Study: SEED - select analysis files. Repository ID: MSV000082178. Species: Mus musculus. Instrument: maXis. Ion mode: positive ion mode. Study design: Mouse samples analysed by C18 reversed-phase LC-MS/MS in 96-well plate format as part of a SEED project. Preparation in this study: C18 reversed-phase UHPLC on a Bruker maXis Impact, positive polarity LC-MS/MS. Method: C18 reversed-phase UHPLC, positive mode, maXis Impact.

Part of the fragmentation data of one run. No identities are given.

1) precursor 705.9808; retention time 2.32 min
|m/z|Height|
|---|---|
|705.980|44|
|685.965|4|
|645.012|14|
|644.011|100|
|643.940|3|
|622.035|5|
|602.024|22|
|582.020|4|

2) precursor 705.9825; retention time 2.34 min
|m/z|Height|
|---|---|
|705.980|39|
|685.971|4|
|645.008|12|
|644.010|100|
|622.026|5|
|603.026|3|
|602.026|21|
|582.010|3|

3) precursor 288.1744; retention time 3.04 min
|m/z|Height|
|---|---|
|244.938|8|
|242.013|23|
|234.146|9|
|215.140|9|
|199.147|9|
|162.057|100|
|156.080|9|
|147.114|16|
|134.063|7|
|130.086|15|
|129.102|20|
|86.097|10|
|84.083|32|
|72.084|14|

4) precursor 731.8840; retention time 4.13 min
|m/z|Height|
|---|---|
|490.266|60|
|469.239|27|
|424.185|80|
|360.156|25|
|359.173|32|
|357.214|59|
|355.199|28|
|295.145|100|
|267.149|93|
|245.131|25|
|243.137|33|
|226.122|26|
|215.142|30|
|120.081|99|

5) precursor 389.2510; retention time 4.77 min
|m/z|Height|
|---|---|
|389.251|100|
|387.235|37|
|290.898|5|
|253.054|5|

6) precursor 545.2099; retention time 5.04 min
|m/z|Height|
|---|---|
|545.214|35|
|543.331|23|
|528.201|25|
|527.197|96|
|509.190|17|
|448.248|16|
|447.245|45|
|429.233|32|
|412.220|14|
|411.222|41|
|409.183|18|
|393.213|16|
|356.267|15|
|355.265|100|

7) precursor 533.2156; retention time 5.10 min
|m/z|Height|
|---|---|
|533.216|23|
|530.351|4|
|483.267|15|
|465.254|10|
|447.242|6|
|436.259|5|
|435.251|13|
|418.241|8|
|417.240|29|
|415.240|9|
|413.267|12|
|355.264|6|
|144.937|4|
|142.940|100|

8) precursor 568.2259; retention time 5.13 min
|m/z|Height|
|---|---|
|545.210|41|
|529.198|9|
|528.201|30|
|527.199|100|
|509.189|24|
|491.179|10|
|465.253|13|
|448.247|10|
|447.242|43|
|430.237|14|
|429.232|52|
|412.224|15|
|411.221|52|
|393.211|18|

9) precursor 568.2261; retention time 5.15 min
|m/z|Height|
|---|---|
|546.215|11|
|545.210|52|
|528.202|28|
|527.199|100|
|509.188|27|
|491.179|13|
|465.254|11|
|448.246|10|
|447.243|48|
|430.238|10|
|429.232|57|
|412.226|11|
|411.221|60|
|393.211|21|

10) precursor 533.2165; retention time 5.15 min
|m/z|Height|
|---|---|
|533.217|21|
|484.268|9|
|483.265|56|
|466.257|10|
|465.251|26|
|447.249|21|
|435.247|7|
|429.234|13|
|417.236|27|
|415.239|7|
|413.268|10|
|362.237|11|
|355.264|8|
|142.939|100|

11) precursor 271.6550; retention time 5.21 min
|m/z|Height|
|---|---|
|270.086|37|
|269.083|100|
|255.061|10|
|254.058|25|
|253.051|28|
|237.056|11|
|226.063|23|
|224.126|10|
|213.091|29|
|206.117|18|
|203.056|10|
|197.058|19|
|181.068|11|
|81.072|15|

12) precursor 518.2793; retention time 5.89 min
|m/z|Height|
|---|---|
|495.266|17|
|468.272|20|
|467.269|73|
|466.257|21|
|465.253|70|
|450.259|28|
|449.260|93|
|447.244|26|
|432.254|29|
|431.248|100|
|429.229|12|
|414.238|15|
|413.239|56|
|395.229|20|

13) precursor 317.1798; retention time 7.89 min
|m/z|Height|
|---|---|
|317.182|100|
|297.138|5|
|245.105|4|
|232.936|4|
|222.075|3|
|165.063|4|
|128.986|7|

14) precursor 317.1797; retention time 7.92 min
|m/z|Height|
|---|---|
|317.180|100|
|284.136|5|
|227.095|5|
|110.978|6|
|97.968|10|

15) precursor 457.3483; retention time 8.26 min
|m/z|Height|
|---|---|
|457.351|100|
|457.272|15|

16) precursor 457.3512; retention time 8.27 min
|m/z|Height|
|---|---|
|457.351|100|
|165.090|3|
|162.023|4|
|134.982|3|

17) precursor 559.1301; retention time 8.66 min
|m/z|Height|
|---|---|
|559.128|100|
|358.070|7|
|357.066|11|
|356.070|4|
|355.073|6|
|301.057|8|
|299.064|6|
|287.004|5|
|286.009|6|
|225.047|6|
|223.068|12|

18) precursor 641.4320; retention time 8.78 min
|m/z|Height|
|---|---|
|641.435|100|

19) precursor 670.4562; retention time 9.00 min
|m/z|Height|
|---|---|
|670.459|100|

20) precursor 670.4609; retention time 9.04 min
|m/z|Height|
|---|---|
|670.958|51|
|670.457|100|
|669.952|5|
|669.459|5|

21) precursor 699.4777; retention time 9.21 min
|m/z|Height|
|---|---|
|699.477|100|
|175.133|5|
|117.093|9|

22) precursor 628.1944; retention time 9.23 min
|m/z|Height|
|---|---|
|429.087|11|
|371.103|26|
|359.029|19|
|357.067|20|
|356.071|37|
|355.070|100|
|300.061|13|
|299.062|56|
|285.012|36|
|281.053|15|
|225.043|26|
|224.065|17|
|223.064|63|
|73.049|10|

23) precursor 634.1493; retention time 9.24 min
|m/z|Height|
|---|---|
|634.149|100|
|374.098|8|
|373.100|9|
|361.030|16|
|359.070|7|
|358.069|25|
|357.070|25|
|356.070|11|
|301.057|14|
|300.057|10|
|299.062|16|
|287.001|7|
|225.065|14|
|223.065|10|

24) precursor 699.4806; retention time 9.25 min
|m/z|Height|
|---|---|
|699.479|100|
|157.100|5|
|117.091|10|

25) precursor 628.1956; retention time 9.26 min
|m/z|Height|
|---|---|
|429.090|13|
|371.101|28|
|359.026|20|
|357.068|16|
|356.073|37|
|355.070|100|
|300.066|12|
|299.062|44|
|285.010|32|
|281.053|16|
|225.045|28|
|224.064|11|
|223.064|54|
|149.046|11|

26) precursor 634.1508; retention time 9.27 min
|m/z|Height|
|---|---|
|634.151|100|
|358.064|16|
|357.068|25|
|356.070|14|
|301.057|15|
|300.070|11|
|226.954|9|
|225.062|15|
|224.063|15|
|223.066|11|

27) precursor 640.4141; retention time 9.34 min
|m/z|Height|
|---|---|
|640.410|100|
|617.908|5|
|617.401|11|
|460.814|8|
|87.046|24|

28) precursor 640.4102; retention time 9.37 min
|m/z|Height|
|---|---|
|640.411|100|
|617.413|9|
|460.814|8|
|87.046|11|

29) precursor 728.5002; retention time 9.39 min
|m/z|Height|
|---|---|
|728.499|100|
|725.144|4|
|233.176|4|

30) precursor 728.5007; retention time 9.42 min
|m/z|Height|
|---|---|
|728.498|100|
|186.127|4|
|117.093|9|

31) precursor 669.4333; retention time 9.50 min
|m/z|Height|
|---|---|
|669.433|100|
|646.922|6|
|355.149|4|
|203.129|6|
|87.046|19|

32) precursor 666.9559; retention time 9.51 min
|m/z|Height|
|---|---|
|665.444|31|
|663.435|31|
|646.935|44|
|646.438|49|
|311.294|27|
|175.131|30|
|87.044|100|

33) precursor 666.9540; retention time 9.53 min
|m/z|Height|
|---|---|
|646.431|62|
|341.201|55|
|87.046|100|

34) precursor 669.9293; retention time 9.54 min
|m/z|Height|
|---|---|
|669.934|100|
|646.425|6|
|87.044|15|

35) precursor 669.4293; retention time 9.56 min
|m/z|Height|
|---|---|
|669.432|100|
|646.930|6|
|646.417|6|
|87.045|12|

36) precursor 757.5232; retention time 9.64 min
|m/z|Height|
|---|---|
|757.519|100|
|389.250|3|
|233.178|3|
|186.127|6|
|175.133|5|
|157.101|3|
|117.092|13|
|99.083|3|

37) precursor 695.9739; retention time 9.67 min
|m/z|Height|
|---|---|
|693.456|20|
|675.953|39|
|200.120|21|
|87.046|100|

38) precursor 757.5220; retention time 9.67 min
|m/z|Height|
|---|---|
|757.518|100|
|389.261|3|
|186.124|4|

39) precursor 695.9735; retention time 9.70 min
|m/z|Height|
|---|---|
|693.456|22|
|675.949|25|
|675.451|30|
|203.127|27|
|117.091|31|
|87.045|100|

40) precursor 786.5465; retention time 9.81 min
|m/z|Height|
|---|---|
|786.543|100|
|505.335|3|
|226.950|3|
|186.127|3|
|175.140|4|
|117.092|7|

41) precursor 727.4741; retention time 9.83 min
|m/z|Height|
|---|---|
|727.473|100|
|725.494|3|
|725.152|4|
|724.813|5|
|704.467|4|
|417.244|3|
|200.122|5|
|87.046|17|

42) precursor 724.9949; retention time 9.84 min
|m/z|Height|
|---|---|
|704.982|22|
|226.957|18|
|203.127|30|
|87.046|100|

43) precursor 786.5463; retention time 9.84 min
|m/z|Height|
|---|---|
|786.539|100|
|291.218|3|
|186.127|5|
|175.133|7|
|117.092|7|

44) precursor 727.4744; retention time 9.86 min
|m/z|Height|
|---|---|
|727.471|100|
|725.487|3|
|725.150|5|
|724.825|3|
|704.977|3|
|87.046|15|

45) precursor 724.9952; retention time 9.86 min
|m/z|Height|
|---|---|
|704.477|36|
|203.128|26|
|184.893|26|
|117.093|23|
|88.046|19|
|87.046|100|

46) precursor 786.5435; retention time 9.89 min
|m/z|Height|
|---|---|
|786.542|100|
|679.459|4|
|563.375|8|
|233.172|5|
|175.136|10|
|117.091|6|

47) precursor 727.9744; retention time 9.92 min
|m/z|Height|
|---|---|
|727.975|100|
|725.816|6|
|725.385|6|
|341.196|6|
|203.126|5|
|200.120|6|
|87.046|14|

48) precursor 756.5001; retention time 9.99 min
|m/z|Height|
|---|---|
|756.493|100|
|734.003|4|
|203.129|10|
|200.123|3|
|87.045|24|
|81.034|3|

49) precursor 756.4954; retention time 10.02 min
|m/z|Height|
|---|---|
|756.494|100|
|754.506|2|
|733.479|3|
|203.129|3|
|87.045|14|

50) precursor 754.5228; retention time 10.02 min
|m/z|Height|
|---|---|
|733.987|34|
|733.485|42|
|233.173|24|
|203.126|56|
|88.049|40|
|87.045|100|

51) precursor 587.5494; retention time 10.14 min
|m/z|Height|
|---|---|
|587.551|100|
|558.027|3|

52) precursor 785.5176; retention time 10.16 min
|m/z|Height|
|---|---|
|785.516|100|
|319.212|3|
|203.131|4|
|200.122|6|
|175.131|3|
|87.046|23|

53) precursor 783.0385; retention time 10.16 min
|m/z|Height|
|---|---|
|763.014|18|
|203.132|37|
|200.120|23|
|99.085|16|
|87.046|100|

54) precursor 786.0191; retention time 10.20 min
|m/z|Height|
|---|---|
|786.017|100|
|763.005|3|
|762.512|3|
|591.371|3|
|359.204|3|
|261.171|3|
|204.131|2|
|203.125|5|
|87.046|15|

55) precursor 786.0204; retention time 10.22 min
|m/z|Height|
|---|---|
|786.016|100|
|784.182|5|
|783.534|4|
|783.178|4|
|763.017|4|
|762.496|4|
|203.129|6|
|200.122|4|
|87.045|22|

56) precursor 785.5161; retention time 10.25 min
|m/z|Height|
|---|---|
|785.515|100|
|783.548|5|
|783.188|8|
|783.037|4|
|782.192|10|
|763.528|4|
|417.252|6|
|203.128|6|
|87.045|16|

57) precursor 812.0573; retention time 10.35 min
|m/z|Height|
|---|---|
|812.058|11|
|791.526|13|
|203.129|22|
|200.123|20|
|145.090|15|
|117.091|11|
|87.046|100|

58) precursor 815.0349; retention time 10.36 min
|m/z|Height|
|---|---|
|815.035|100|
|341.195|3|
|261.168|4|
|203.127|4|
|87.045|14|

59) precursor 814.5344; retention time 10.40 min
|m/z|Height|
|---|---|
|814.535|100|
|319.210|4|
|203.128|9|
|200.119|5|
|87.046|20|

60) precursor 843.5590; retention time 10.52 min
|m/z|Height|
|---|---|
|843.557|100|
|841.576|5|
|841.074|5|
|261.170|3|
|203.128|5|
|200.124|4|
|87.046|17|

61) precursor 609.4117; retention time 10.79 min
|m/z|Height|
|---|---|
|609.416|100|
|216.924|3|
|158.965|6|
|107.971|3|

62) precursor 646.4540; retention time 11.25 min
|m/z|Height|
|---|---|
|563.384|39|
|505.350|37|
|409.266|43|
|238.906|31|
|226.951|100|
|216.921|44|
|158.964|70|
|99.081|43|

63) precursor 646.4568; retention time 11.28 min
|m/z|Height|
|---|---|
|505.331|100|
|447.291|69|
|438.290|73|
|389.249|95|
|226.951|98|
|175.134|90|
|90.977|100|

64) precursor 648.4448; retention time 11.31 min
|m/z|Height|
|---|---|
|648.442|100|
|646.933|4|
|646.438|3|
|621.426|3|
|563.390|3|
|525.355|3|
|505.337|4|
|496.333|2|
|389.253|5|
|226.952|6|
|175.135|4|
|158.966|8|
|117.091|2|
|107.965|2|

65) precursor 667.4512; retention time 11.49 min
|m/z|Height|
|---|---|
|667.451|100|
|648.441|6|
|352.837|8|
|294.935|8|
|227.957|7|
|226.952|61|
|158.965|45|
|129.989|5|
|117.091|5|
|90.980|23|
|87.046|8|

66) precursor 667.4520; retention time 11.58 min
|m/z|Height|
|---|---|
|667.453|100|
|651.771|4|
|651.449|4|
|563.374|3|
|467.811|3|
|447.301|3|
|409.274|6|
|389.251|4|
|226.951|37|
|175.133|5|
|158.966|17|
|117.093|3|
|90.978|9|
|87.045|7|

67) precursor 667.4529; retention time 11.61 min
|m/z|Height|
|---|---|
|667.453|100|
|621.418|4|
|505.333|3|
|447.299|3|
|389.256|3|
|380.250|2|
|313.198|2|
|294.941|2|
|243.942|2|
|226.952|22|
|186.126|2|
|158.965|11|
|90.978|3|
|87.044|3|

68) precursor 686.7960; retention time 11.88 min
|m/z|Height|
|---|---|
|686.799|100|
|671.450|3|
|671.118|5|
|621.420|5|
|505.338|5|
|467.321|5|
|389.256|3|
|313.199|4|
|243.940|4|
|226.952|12|
|216.928|3|
|158.965|6|
|117.091|4|
|87.044|3|

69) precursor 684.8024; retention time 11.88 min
|m/z|Height|
|---|---|
|671.125|23|
|621.416|21|
|525.354|22|
|496.336|21|
|409.272|23|
|380.250|27|
|226.952|100|
|158.966|32|
|117.093|35|
|107.970|23|
|87.046|66|

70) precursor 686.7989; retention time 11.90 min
|m/z|Height|
|---|---|
|686.799|100|
|679.455|5|
|667.455|3|
|505.341|4|
|496.344|3|
|447.301|3|
|389.242|5|
|243.943|3|
|226.951|8|
|216.923|3|
|158.965|7|
|117.091|4|
|107.967|4|
|87.046|6|

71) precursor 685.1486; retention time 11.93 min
|m/z|Height|
|---|---|
|683.458|38|
|670.767|35|
|505.336|42|
|467.811|31|
|467.315|42|
|447.291|41|
|409.267|37|
|243.943|44|
|226.953|100|
|175.134|33|
|158.965|67|
|117.092|51|
|87.045|42|
|73.032|33|

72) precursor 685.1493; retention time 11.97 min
|m/z|Height|
|---|---|
|679.459|91|
|671.130|38|
|525.352|51|
|505.335|54|
|496.337|46|
|467.311|58|
|409.266|45|
|389.242|38|
|243.940|35|
|233.175|35|
|226.953|100|
|158.965|75|
|117.092|35|
|80.947|40|
